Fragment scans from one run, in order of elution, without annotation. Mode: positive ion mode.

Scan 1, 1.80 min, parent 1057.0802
{(923.069 14%) / (923.015 22%) / (922.018 100%) / (880.005 9%) / (815.520 11%) / (731.678 9%) / (677.980 8%) / (672.911 13%) / (249.181 9%) / (192.851 9%)}

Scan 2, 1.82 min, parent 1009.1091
{(1006.960 10%) / (1005.966 45%) / (944.056 9%) / (924.043 10%) / (923.005 17%) / (922.008 100%) / (832.759 10%) / (768.230 9%) / (657.954 15%) / (436.746 10%)}

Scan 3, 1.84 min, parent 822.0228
{(822.012 100%) / (817.438 17%) / (703.869 16%) / (701.809 11%) / (693.936 16%) / (668.798 12%) / (527.012 13%) / (407.005 11%) / (379.994 12%) / (347.076 12%)}

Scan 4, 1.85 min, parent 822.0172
{(822.019 100%) / (677.996 19%) / (603.422 18%) / (589.825 24%) / (575.038 21%) / (562.856 25%) / (359.169 24%) / (355.072 21%) / (328.985 19%) / (178.081 19%)}

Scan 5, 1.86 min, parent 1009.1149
{(1006.978 14%) / (1006.936 21%) / (1005.961 78%) / (945.964 11%) / (944.989 18%) / (923.031 16%) / (922.012 100%) / (896.722 8%) / (788.319 10%) / (672.951 9%)}

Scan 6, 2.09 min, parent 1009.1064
{(1006.978 25%) / (1006.020 16%) / (1005.956 85%) / (923.016 33%) / (922.009 100%) / (835.703 12%) / (755.097 9%) / (693.810 10%) / (607.662 9%) / (574.927 9%)}

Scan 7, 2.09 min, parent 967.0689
{(924.013 13%) / (923.013 27%) / (922.259 6%) / (922.006 100%) / (809.908 6%) / (758.111 7%) / (693.288 7%) / (511.867 6%) / (452.009 7%) / (336.048 7%)}

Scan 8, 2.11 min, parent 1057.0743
{(943.989 12%) / (923.014 42%) / (922.235 8%) / (922.015 100%) / (882.008 9%) / (733.168 11%) / (715.786 9%) / (690.752 11%) / (522.703 11%) / (355.069 9%)}

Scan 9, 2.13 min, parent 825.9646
{(825.969 100%) / (823.017 11%) / (784.055 10%) / (652.784 8%) / (644.526 7%) / (623.875 7%) / (554.964 8%) / (525.899 8%) / (466.888 11%) / (274.929 8%)}

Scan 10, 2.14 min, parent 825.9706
{(825.964 100%) / (822.005 20%) / (760.718 9%) / (612.145 8%) / (603.081 9%) / (592.708 8%) / (581.933 8%) / (543.070 8%) / (526.015 9%) / (498.030 10%)}

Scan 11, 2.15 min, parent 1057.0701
{(1012.017 15%) / (943.993 10%) / (925.036 10%) / (924.007 17%) / (923.002 29%) / (922.019 100%) / (879.831 9%) / (743.986 11%) / (738.032 11%) / (506.907 10%)}

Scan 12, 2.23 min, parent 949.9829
{(946.003 21%) / (944.988 7%) / (941.472 6%) / (940.991 12%) / (923.036 8%) / (922.990 11%) / (922.009 100%) / (826.168 5%) / (637.770 6%) / (480.472 7%)}

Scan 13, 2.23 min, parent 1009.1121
{(1006.990 27%) / (1005.954 100%) / (946.992 12%) / (944.990 14%) / (922.992 18%) / (922.019 94%) / (847.051 11%) / (723.445 12%) / (652.850 13%) / (553.019 14%)}

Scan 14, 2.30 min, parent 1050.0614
{(1048.029 7%) / (1047.981 7%) / (923.009 16%) / (922.017 100%) / (754.875 9%) / (593.761 7%) / (578.945 8%) / (536.939 8%) / (415.106 10%) / (231.065 9%)}

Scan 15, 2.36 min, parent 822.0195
{(822.017 100%) / (677.997 14%) / (675.866 19%) / (635.628 13%) / (613.943 13%) / (550.907 14%) / (532.825 14%) / (513.964 14%) / (382.058 15%) / (174.053 28%)}

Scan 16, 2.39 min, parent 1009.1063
{(1006.979 18%) / (1005.963 100%) / (923.053 11%) / (923.001 31%) / (921.998 77%) / (829.955 12%) / (700.873 13%) / (689.922 18%) / (377.276 15%) / (374.980 25%)}

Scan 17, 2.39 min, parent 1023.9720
{(1006.975 12%) / (1005.956 21%) / (943.987 11%) / (924.042 12%) / (923.020 24%) / (922.002 100%) / (799.767 11%) / (798.615 10%) / (793.772 11%) / (612.883 9%)}

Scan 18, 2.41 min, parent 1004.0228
{(944.999 21%) / (943.996 100%) / (922.020 31%) / (882.051 8%) / (789.987 8%) / (762.415 8%) / (727.835 11%) / (637.817 8%) / (636.968 8%) / (614.838 9%)}

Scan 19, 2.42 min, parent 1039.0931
{(923.007 20%) / (922.011 100%) / (828.760 7%) / (757.750 8%) / (641.045 10%) / (582.993 8%) / (489.103 7%) / (474.988 8%) / (433.966 9%) / (335.219 10%)}

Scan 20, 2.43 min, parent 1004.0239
{(945.000 39%) / (944.877 9%) / (944.000 100%) / (922.010 31%) / (805.901 9%) / (783.691 12%) / (720.703 8%) / (657.937 12%) / (543.498 15%) / (511.000 11%)}

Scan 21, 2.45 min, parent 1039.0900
{(922.015 100%) / (795.678 11%) / (790.610 12%) / (789.970 11%) / (785.032 11%) / (746.891 10%) / (697.057 10%) / (562.027 14%) / (533.528 16%) / (189.034 12%)}

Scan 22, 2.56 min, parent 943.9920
{(943.991 100%) / (941.494 5%) / (727.865 5%) / (668.440 6%) / (619.929 4%) / (516.493 5%) / (498.999 6%) / (498.514 9%) / (424.978 5%) / (419.858 5%)}

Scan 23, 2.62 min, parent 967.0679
{(923.034 19%) / (922.017 100%) / (920.390 10%) / (885.944 12%) / (799.906 9%) / (788.733 10%) / (773.921 9%) / (677.990 9%) / (544.850 11%) / (331.136 8%)}

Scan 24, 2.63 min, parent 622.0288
{(622.029 100%) / (558.016 4%) / (540.009 11%) / (513.108 4%) / (477.989 13%) / (393.974 8%) / (375.901 4%) / (316.013 6%) / (310.992 4%) / (249.935 4%)}

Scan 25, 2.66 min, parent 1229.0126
{(1229.010 100%) / (1097.971 7%) / (916.826 8%) / (808.609 7%) / (794.624 6%) / (794.039 11%) / (746.931 14%) / (702.276 8%) / (293.129 8%) / (267.199 7%)}

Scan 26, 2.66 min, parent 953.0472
{(923.005 30%) / (922.018 100%) / (903.026 9%) / (902.018 6%) / (855.832 7%) / (770.023 7%) / (498.489 7%) / (451.504 7%) / (442.488 9%) / (434.972 7%)}

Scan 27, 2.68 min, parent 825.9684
{(825.969 100%) / (822.078 7%) / (822.018 9%) / (706.940 6%) / (693.934 7%) / (567.447 7%) / (532.147 6%) / (501.150 7%) / (400.915 6%) / (308.063 8%)}

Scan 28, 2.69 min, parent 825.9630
{(825.963 100%) / (822.034 5%) / (727.041 4%) / (709.863 7%) / (693.973 4%) / (487.849 4%) / (464.969 4%) / (444.946 5%) / (357.925 8%) / (203.053 4%)}

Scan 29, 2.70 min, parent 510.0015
{(508.188 36%) / (507.489 34%) / (451.751 32%) / (451.483 43%) / (442.482 88%) / (433.484 62%) / (416.153 32%) / (395.485 100%) / (350.085 40%) / (315.926 36%)}

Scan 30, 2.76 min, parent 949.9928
{(944.988 10%) / (941.482 20%) / (940.997 25%) / (923.003 56%) / (922.021 100%) / (828.530 14%) / (815.725 10%) / (786.953 10%) / (608.297 12%) / (498.490 21%)}

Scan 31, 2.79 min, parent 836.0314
{(836.031 18%) / (808.990 17%) / (808.011 100%) / (727.732 11%) / (687.030 10%) / (608.092 10%) / (608.049 12%) / (499.061 12%) / (460.675 10%) / (428.728 13%)}

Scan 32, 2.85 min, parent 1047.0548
{(986.156 13%) / (943.986 19%) / (922.203 16%) / (922.007 100%) / (805.834 14%) / (768.448 14%) / (741.605 14%) / (718.837 16%) / (678.123 14%) / (626.816 17%)}

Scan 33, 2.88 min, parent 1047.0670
{(943.989 29%) / (922.010 100%) / (908.064 19%) / (881.971 15%) / (850.658 21%) / (777.501 20%) / (758.640 16%) / (648.769 18%) / (641.378 19%) / (630.651 19%)}

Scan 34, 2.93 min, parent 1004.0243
{(944.997 13%) / (943.993 100%) / (923.000 9%) / (921.991 23%) / (891.042 12%) / (755.152 13%) / (750.855 10%) / (729.018 12%) / (529.203 10%) / (352.197 10%)}

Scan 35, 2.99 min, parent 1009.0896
{(1005.975 54%) / (944.986 18%) / (922.016 100%) / (877.068 12%) / (858.652 12%) / (752.761 12%) / (739.420 11%) / (598.971 11%) / (571.956 10%) / (495.782 18%)}

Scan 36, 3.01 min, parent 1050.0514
{(923.003 25%) / (922.020 100%) / (863.886 10%) / (809.844 11%) / (789.976 9%) / (656.964 10%) / (617.093 11%) / (596.887 11%) / (472.855 11%) / (244.988 11%)}

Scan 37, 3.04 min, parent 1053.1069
{(1049.001 13%) / (955.765 9%) / (923.015 18%) / (922.006 100%) / (777.299 10%) / (718.094 9%) / (695.105 7%) / (434.949 7%) / (271.108 7%) / (240.086 9%)}

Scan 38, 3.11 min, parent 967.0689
{(944.011 15%) / (923.011 17%) / (922.498 14%) / (922.006 100%) / (860.760 14%) / (783.037 15%) / (740.621 15%) / (682.174 19%) / (581.897 15%) / (241.103 13%)}

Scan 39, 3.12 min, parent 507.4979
{(507.500 25%) / (463.285 23%) / (451.487 28%) / (433.938 32%) / (424.473 100%) / (386.473 33%) / (345.097 21%) / (311.973 23%) / (281.099 24%) / (274.950 21%)}

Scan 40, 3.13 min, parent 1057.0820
{(944.000 11%) / (929.047 14%) / (923.074 17%) / (923.027 23%) / (922.013 100%) / (908.326 12%) / (680.660 10%) / (638.934 12%) / (595.826 14%) / (324.149 10%)}

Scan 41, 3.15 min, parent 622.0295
{(622.022 100%) / (602.017 5%) / (598.997 5%) / (565.938 5%) / (558.016 4%) / (540.006 14%) / (477.985 6%) / (358.872 5%) / (224.970 5%) / (164.987 6%)}

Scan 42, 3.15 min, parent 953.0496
{(925.017 6%) / (923.053 17%) / (923.010 15%) / (922.103 10%) / (922.011 100%) / (744.642 6%) / (621.894 6%) / (590.930 6%) / (573.827 6%) / (423.472 6%)}

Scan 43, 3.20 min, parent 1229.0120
{(1229.008 100%) / (971.511 8%) / (943.979 10%) / (940.919 8%) / (886.507 9%) / (827.698 9%) / (637.994 11%) / (427.227 9%) / (399.183 9%) / (270.144 10%)}

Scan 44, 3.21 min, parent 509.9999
{(480.488 41%) / (451.492 78%) / (442.496 36%) / (426.476 41%) / (424.470 84%) / (404.491 43%) / (395.488 100%) / (334.817 41%) / (318.964 42%) / (266.998 40%)}

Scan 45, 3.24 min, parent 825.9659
{(825.968 100%) / (822.007 9%) / (782.079 5%) / (696.927 7%) / (643.252 5%) / (558.954 6%) / (515.501 5%) / (421.236 5%) / (305.127 5%) / (278.028 6%)}

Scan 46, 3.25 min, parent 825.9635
{(825.966 100%) / (823.029 12%) / (822.019 20%) / (784.040 9%) / (693.993 13%) / (691.015 8%) / (667.206 10%) / (624.301 9%) / (487.416 8%) / (185.120 16%)}

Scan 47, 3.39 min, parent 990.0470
{(922.008 100%) / (861.842 11%) / (755.909 12%) / (721.092 10%) / (713.108 12%) / (699.085 15%) / (581.292 24%) / (568.187 14%) / (320.055 12%) / (211.111 14%)}

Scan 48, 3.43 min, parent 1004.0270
{(945.008 18%) / (943.988 100%) / (922.017 47%) / (803.664 18%) / (770.779 18%) / (680.610 17%) / (622.083 19%) / (547.858 19%) / (399.242 17%) / (289.182 19%)}

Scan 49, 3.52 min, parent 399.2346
{(399.232 100%) / (365.198 14%) / (353.082 13%) / (300.133 14%) / (292.943 17%) / (282.972 13%) / (253.024 13%) / (245.153 13%) / (227.123 15%) / (211.077 22%)}

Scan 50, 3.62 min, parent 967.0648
{(923.008 22%) / (922.012 100%) / (790.794 12%) / (775.522 12%) / (730.583 16%) / (605.956 11%) / (582.060 11%) / (477.332 12%) / (277.081 12%) / (227.067 11%)}

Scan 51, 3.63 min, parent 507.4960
{(498.492 100%) / (454.939 84%) / (451.497 77%) / (424.979 77%) / (395.481 65%) / (386.989 67%) / (360.998 63%) / (346.201 72%) / (321.971 78%) / (256.963 78%)}

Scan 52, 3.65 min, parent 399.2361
{(399.233 100%) / (359.253 9%) / (343.057 7%) / (323.226 11%) / (323.027 7%) / (321.040 9%) / (309.210 7%) / (268.144 8%) / (260.953 8%) / (226.171 9%)}

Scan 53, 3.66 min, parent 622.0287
{(622.030 100%) / (558.010 10%) / (540.007 6%) / (477.991 8%) / (463.251 7%) / (370.220 8%) / (359.083 10%) / (333.105 6%) / (270.005 5%) / (261.098 5%)}

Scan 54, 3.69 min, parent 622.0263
{(622.026 100%) / (547.964 6%) / (540.003 26%) / (386.138 7%) / (365.133 8%) / (359.141 7%) / (357.170 6%) / (329.123 10%) / (327.987 7%) / (310.001 7%)}

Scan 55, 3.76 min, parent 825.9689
{(825.969 100%) / (822.027 16%) / (761.089 11%) / (754.330 9%) / (561.238 10%) / (484.075 11%) / (461.042 9%) / (449.180 12%) / (246.072 9%) / (210.851 9%)}

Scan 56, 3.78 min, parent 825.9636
{(825.968 100%) / (824.046 11%) / (823.653 10%) / (806.409 12%) / (804.974 14%) / (532.887 11%) / (490.329 14%) / (319.196 10%) / (316.847 12%) / (254.029 10%)}

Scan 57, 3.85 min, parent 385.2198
{(385.220 100%) / (338.130 5%) / (335.043 9%) / (285.098 5%) / (284.092 9%) / (283.090 5%) / (265.081 7%) / (216.991 6%) / (205.132 6%) / (201.036 6%)}

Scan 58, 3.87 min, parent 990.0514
{(955.170 11%) / (922.018 100%) / (794.589 14%) / (779.120 12%) / (689.077 13%) / (682.972 12%) / (526.516 14%) / (487.553 11%) / (318.886 13%) / (281.170 12%)}

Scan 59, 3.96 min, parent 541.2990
{(541.298 100%) / (475.027 4%) / (459.029 4%) / (374.945 3%) / (373.870 4%) / (354.906 4%) / (282.128 3%) / (271.055 3%) / (251.011 3%) / (212.942 3%)}

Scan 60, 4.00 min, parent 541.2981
{(541.296 100%) / (478.981 2%) / (439.179 2%) / (403.035 2%) / (375.993 2%) / (368.961 2%) / (253.099 3%) / (223.072 2%) / (201.028 2%) / (185.081 3%)}

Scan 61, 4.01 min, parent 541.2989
{(541.298 100%) / (538.251 1%) / (452.107 1%) / (385.157 1%) / (384.965 1%) / (381.231 2%) / (340.294 1%) / (332.081 1%) / (280.864 1%) / (201.025 1%)}

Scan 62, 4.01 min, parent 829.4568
{(826.968 37%) / (825.965 100%) / (581.946 17%) / (534.968 17%) / (452.210 17%) / (410.128 17%) / (385.230 29%) / (280.128 17%) / (271.156 69%) / (253.143 35%)}

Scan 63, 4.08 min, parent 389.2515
{(389.251 100%) / (387.231 13%) / (368.040 2%) / (357.178 3%) / (297.064 2%) / (284.127 3%) / (278.073 2%) / (218.981 3%) / (197.071 2%) / (189.089 3%)}

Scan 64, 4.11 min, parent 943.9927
{(943.985 100%) / (883.391 15%) / (730.887 15%) / (698.275 14%) / (648.995 13%) / (451.189 28%) / (421.157 15%) / (391.169 13%) / (293.044 17%) / (255.141 14%)}

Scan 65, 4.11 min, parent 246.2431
{(246.242 100%) / (230.073 8%) / (229.237 8%) / (229.071 8%) / (228.235 19%) / (202.228 10%) / (200.135 6%) / (187.150 10%) / (185.150 9%) / (168.089 11%)}

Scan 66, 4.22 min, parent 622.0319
{(622.025 100%) / (575.744 8%) / (561.236 7%) / (559.008 10%) / (540.010 24%) / (478.220 8%) / (477.992 10%) / (415.136 7%) / (321.072 9%) / (194.990 7%)}

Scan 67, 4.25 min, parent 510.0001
{(438.125 52%) / (437.143 55%) / (425.462 50%) / (415.146 96%) / (386.986 59%) / (386.477 100%) / (341.110 66%) / (290.123 59%) / (269.021 52%) / (266.130 54%)}

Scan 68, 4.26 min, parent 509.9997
{(493.317 55%) / (453.951 78%) / (453.199 61%) / (416.221 50%) / (416.147 98%) / (415.153 100%) / (395.487 97%) / (386.476 58%) / (269.091 59%) / (208.084 54%)}

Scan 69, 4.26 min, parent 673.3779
{(671.394 68%) / (671.339 18%) / (670.386 100%) / (669.382 24%) / (443.016 15%) / (426.113 13%) / (421.232 13%) / (415.153 24%) / (378.145 13%) / (239.128 17%)}

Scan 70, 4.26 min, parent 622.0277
{(622.029 100%) / (558.016 7%) / (540.010 29%) / (489.070 10%) / (478.995 7%) / (471.029 6%) / (437.145 10%) / (417.186 8%) / (415.151 8%) / (358.079 6%)}

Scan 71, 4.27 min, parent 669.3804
{(669.379 100%) / (667.376 4%) / (667.323 3%) / (455.147 3%) / (416.156 4%) / (415.141 21%) / (399.206 3%) / (349.207 4%) / (323.090 3%) / (267.144 3%)}

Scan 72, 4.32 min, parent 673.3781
{(671.399 23%) / (671.360 20%) / (670.383 100%) / (536.135 16%) / (273.096 18%) / (257.098 17%) / (240.140 18%) / (239.149 16%) / (235.124 18%) / (173.049 16%)}

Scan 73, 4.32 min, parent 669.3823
{(669.383 100%) / (667.365 13%) / (521.787 15%) / (492.188 13%) / (480.230 14%) / (425.109 14%) / (391.050 15%) / (375.001 23%) / (299.144 13%) / (217.083 23%)}

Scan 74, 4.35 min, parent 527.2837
{(527.286 100%) / (525.304 9%) / (510.242 7%) / (461.236 7%) / (429.029 9%) / (386.037 9%) / (339.972 11%) / (274.042 8%) / (248.994 7%) / (213.019 8%)}

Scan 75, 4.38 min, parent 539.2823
{(539.282 100%) / (537.292 12%) / (501.035 6%) / (455.176 6%) / (449.061 6%) / (408.103 7%) / (375.131 6%) / (285.194 6%) / (266.168 7%) / (197.129 6%)}

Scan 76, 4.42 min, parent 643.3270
{(643.330 100%) / (547.281 13%) / (523.280 29%) / (510.204 13%) / (500.270 15%) / (432.502 15%) / (387.077 16%) / (279.198 15%) / (215.122 13%) / (105.085 14%)}

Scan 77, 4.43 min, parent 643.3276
{(643.333 100%) / (641.392 21%) / (540.058 15%) / (526.290 16%) / (523.294 20%) / (460.684 16%) / (380.984 18%) / (353.982 16%) / (327.158 19%) / (249.149 17%)}

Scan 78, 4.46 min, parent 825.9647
{(825.968 100%) / (824.442 19%) / (822.012 24%) / (743.933 18%) / (711.036 15%) / (699.534 16%) / (548.226 22%) / (520.474 14%) / (451.330 15%) / (277.147 14%)}

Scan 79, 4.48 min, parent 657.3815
{(657.382 90%) / (655.365 100%) / (655.070 7%) / (473.013 6%) / (440.149 5%) / (439.098 7%) / (409.228 7%) / (387.121 5%) / (261.147 5%) / (231.157 5%)}

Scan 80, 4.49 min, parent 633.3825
{(501.308 40%) / (454.896 21%) / (424.956 22%) / (355.213 43%) / (276.970 24%) / (239.125 25%) / (231.159 100%) / (213.148 34%) / (211.134 25%) / (175.042 23%)}

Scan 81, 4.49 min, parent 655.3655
{(655.363 100%) / (653.377 6%) / (606.178 6%) / (592.294 7%) / (572.981 9%) / (568.792 7%) / (539.239 7%) / (415.204 7%) / (202.040 7%) / (190.120 6%)}

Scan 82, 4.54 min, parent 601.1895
{(601.190 100%) / (540.035 14%) / (524.991 8%) / (463.263 9%) / (409.235 9%) / (267.120 10%) / (266.162 25%) / (254.951 8%) / (204.991 8%) / (202.120 7%)}

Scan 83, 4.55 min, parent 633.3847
{(617.384 14%) / (501.303 50%) / (483.297 31%) / (469.285 19%) / (355.211 61%) / (341.235 21%) / (257.133 20%) / (241.141 39%) / (232.164 25%) / (231.161 100%)}

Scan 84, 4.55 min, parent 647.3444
{(614.699 19%) / (597.362 17%) / (359.234 14%) / (357.019 15%) / (333.176 22%) / (305.160 15%) / (231.150 12%) / (209.116 100%) / (199.098 11%) / (191.105 13%)}

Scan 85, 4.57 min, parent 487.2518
{(487.247 100%) / (484.304 14%) / (385.217 50%) / (275.346 17%) / (259.151 19%) / (257.078 16%) / (249.055 15%) / (248.208 13%) / (220.997 24%) / (212.087 19%)}

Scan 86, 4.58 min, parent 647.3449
{(631.247 16%) / (611.438 17%) / (548.970 14%) / (479.169 15%) / (473.031 15%) / (375.241 14%) / (355.212 19%) / (266.172 23%) / (231.161 48%) / (209.118 100%)}

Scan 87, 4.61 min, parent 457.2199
{(457.214 100%) / (455.219 11%) / (419.013 11%) / (413.253 11%) / (368.193 12%) / (354.309 11%) / (339.177 13%) / (319.144 10%) / (287.000 14%) / (224.982 12%)}

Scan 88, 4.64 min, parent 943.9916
{(943.988 100%) / (714.344 22%) / (666.313 15%) / (543.214 17%) / (528.332 14%) / (527.820 24%) / (289.172 19%) / (278.026 16%) / (254.153 17%) / (180.985 15%)}

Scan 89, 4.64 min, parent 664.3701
{(662.272 9%) / (479.091 9%) / (403.034 9%) / (361.004 8%) / (333.172 9%) / (315.144 9%) / (283.169 9%) / (253.141 12%) / (217.107 8%) / (209.117 100%)}

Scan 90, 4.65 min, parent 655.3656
{(655.365 100%) / (653.341 6%) / (544.984 2%) / (529.808 3%) / (469.373 2%) / (361.090 2%) / (263.011 2%) / (229.144 2%) / (219.003 2%) / (209.123 2%)}

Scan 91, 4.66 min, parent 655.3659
{(655.367 100%) / (653.354 5%) / (639.324 1%) / (574.971 1%) / (395.001 1%) / (347.195 1%) / (343.164 1%) / (325.070 1%) / (233.045 1%) / (207.064 1%)}

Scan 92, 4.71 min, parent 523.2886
{(523.286 100%) / (460.973 6%) / (459.274 7%) / (439.270 8%) / (399.992 5%) / (297.102 6%) / (247.084 8%) / (242.999 6%) / (233.069 5%) / (179.064 6%)}

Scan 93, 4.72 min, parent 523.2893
{(523.286 100%) / (507.265 6%) / (424.250 6%) / (378.945 5%) / (358.966 5%) / (350.982 4%) / (332.211 4%) / (317.215 5%) / (293.021 5%) / (242.044 4%)}

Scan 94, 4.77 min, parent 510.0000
{(460.493 15%) / (445.000 15%) / (433.468 17%) / (427.003 15%) / (395.483 26%) / (330.087 17%) / (277.136 16%) / (210.118 19%) / (209.118 100%) / (202.166 17%)}

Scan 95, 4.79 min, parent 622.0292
{(622.024 100%) / (603.038 11%) / (579.255 9%) / (576.097 9%) / (558.015 9%) / (555.004 8%) / (540.000 35%) / (537.104 9%) / (529.035 8%) / (478.004 12%)}

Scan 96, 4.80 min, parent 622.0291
{(622.030 100%) / (540.010 15%) / (477.984 20%) / (472.147 10%) / (416.142 10%) / (415.983 12%) / (393.964 10%) / (380.932 10%) / (223.104 10%) / (209.120 20%)}

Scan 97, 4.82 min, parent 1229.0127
{(1229.013 100%) / (1212.028 10%) / (1081.956 10%) / (816.066 11%) / (687.331 11%) / (596.083 10%) / (594.310 11%) / (565.022 13%) / (562.997 12%) / (514.274 11%)}

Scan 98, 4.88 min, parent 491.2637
{(423.042 18%) / (355.036 20%) / (267.062 26%) / (250.174 35%) / (242.179 21%) / (237.019 20%) / (222.026 22%) / (210.123 19%) / (209.117 100%) / (189.113 18%)}

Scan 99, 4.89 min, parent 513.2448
{(513.250 37%) / (511.291 100%) / (511.241 24%) / (425.037 19%) / (392.113 18%) / (355.248 27%) / (345.037 16%) / (337.058 16%) / (261.083 17%) / (231.169 21%)}

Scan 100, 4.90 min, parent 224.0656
{(209.018 21%) / (207.034 100%) / (193.000 31%) / (191.995 27%) / (190.999 24%) / (189.020 29%) / (181.082 23%)}

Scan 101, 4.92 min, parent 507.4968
{(505.335 100%) / (442.488 5%) / (424.485 6%) / (279.206 5%) / (250.178 6%)}

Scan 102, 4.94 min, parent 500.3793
{(497.259 76%) / (479.311 84%) / (429.156 78%) / (414.486 100%) / (380.984 74%) / (328.165 87%) / (217.073 75%) / (213.172 79%) / (203.046 84%) / (183.118 78%)}

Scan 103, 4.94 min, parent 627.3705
{(627.373 100%) / (625.335 10%) / (625.304 7%) / (562.999 5%) / (444.018 6%) / (358.279 5%) / (285.160 6%) / (243.098 5%) / (213.147 6%) / (205.010 6%)}

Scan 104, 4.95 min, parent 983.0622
{(923.008 34%) / (922.008 100%) / (682.666 13%) / (579.270 11%) / (529.213 12%) / (514.238 12%) / (506.955 10%) / (429.127 17%) / (417.218 10%) / (243.093 14%)}

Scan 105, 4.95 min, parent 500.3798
{(434.995 78%) / (391.222 77%) / (343.172 74%) / (280.191 81%) / (277.154 76%) / (269.229 88%) / (246.929 82%) / (213.149 74%) / (211.970 88%) / (195.132 100%)}

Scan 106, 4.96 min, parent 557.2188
{(557.219 77%) / (555.273 50%) / (471.176 23%) / (453.168 56%) / (385.145 35%) / (367.140 74%) / (300.115 26%) / (299.113 100%) / (281.101 66%) / (213.075 24%)}

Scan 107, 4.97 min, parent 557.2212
{(557.219 90%) / (453.177 45%) / (386.153 25%) / (385.143 54%) / (367.139 100%) / (299.108 50%) / (282.104 25%) / (281.098 72%) / (275.041 23%) / (195.063 52%)}

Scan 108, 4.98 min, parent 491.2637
{(491.257 8%) / (483.249 8%) / (437.229 6%) / (378.991 6%) / (342.205 6%) / (323.182 7%) / (309.918 7%) / (209.118 100%) / (191.109 31%) / (173.098 52%)}

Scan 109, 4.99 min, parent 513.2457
{(513.247 100%) / (511.289 22%) / (455.326 5%) / (407.155 3%) / (290.178 4%) / (289.172 5%) / (260.104 4%) / (210.117 9%) / (195.136 3%) / (191.036 4%)}

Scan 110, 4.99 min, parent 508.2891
{(506.342 56%) / (505.336 100%) / (473.251 6%) / (398.233 6%) / (341.179 9%) / (339.182 6%) / (323.183 7%) / (210.128 8%) / (209.120 45%) / (173.092 17%)}

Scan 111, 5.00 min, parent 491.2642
{(341.173 13%) / (339.179 11%) / (323.158 8%) / (305.156 7%) / (277.104 7%) / (210.122 11%) / (209.117 100%) / (191.109 22%) / (175.100 7%) / (173.094 44%)}

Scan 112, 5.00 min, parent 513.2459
{(513.246 100%) / (511.291 25%) / (453.948 5%) / (441.006 4%) / (401.014 6%) / (393.127 4%) / (392.038 4%) / (320.928 5%) / (289.175 4%) / (175.016 4%)}

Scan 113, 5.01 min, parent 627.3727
{(627.373 100%) / (625.337 8%) / (624.397 3%) / (624.030 5%) / (609.378 4%) / (563.013 4%) / (544.965 4%) / (506.961 3%) / (401.033 3%) / (301.168 5%)}

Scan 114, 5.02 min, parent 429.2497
{(372.094 51%) / (317.101 48%) / (303.109 40%) / (295.019 46%) / (293.172 52%) / (245.144 50%) / (238.117 91%) / (237.124 61%) / (237.105 45%) / (209.121 100%)}

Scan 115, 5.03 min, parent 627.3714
{(627.370 100%) / (624.406 12%) / (471.245 13%) / (427.017 11%) / (389.014 12%) / (314.215 9%) / (276.039 9%) / (257.016 9%) / (238.154 10%) / (209.120 10%)}

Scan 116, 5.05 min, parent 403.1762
{(384.120 11%) / (365.131 9%) / (300.131 12%) / (250.056 11%) / (235.097 100%) / (230.161 10%) / (225.049 9%) / (209.980 9%) / (188.109 9%) / (186.138 11%)}

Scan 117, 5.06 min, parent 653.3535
{(653.350 100%) / (651.357 9%) / (591.003 6%) / (495.986 7%) / (397.004 6%) / (389.001 6%) / (375.022 5%) / (325.135 7%) / (289.006 5%) / (209.115 7%)}

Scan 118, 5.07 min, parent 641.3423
{(641.352 100%) / (639.359 12%) / (587.320 10%) / (586.940 11%) / (541.997 11%) / (425.227 10%) / (402.999 11%) / (287.162 11%) / (267.182 10%) / (177.110 18%)}

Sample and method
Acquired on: maXis
Run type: blank
Method: C18 reversed phase, ESI, maXis Q-TOF
Data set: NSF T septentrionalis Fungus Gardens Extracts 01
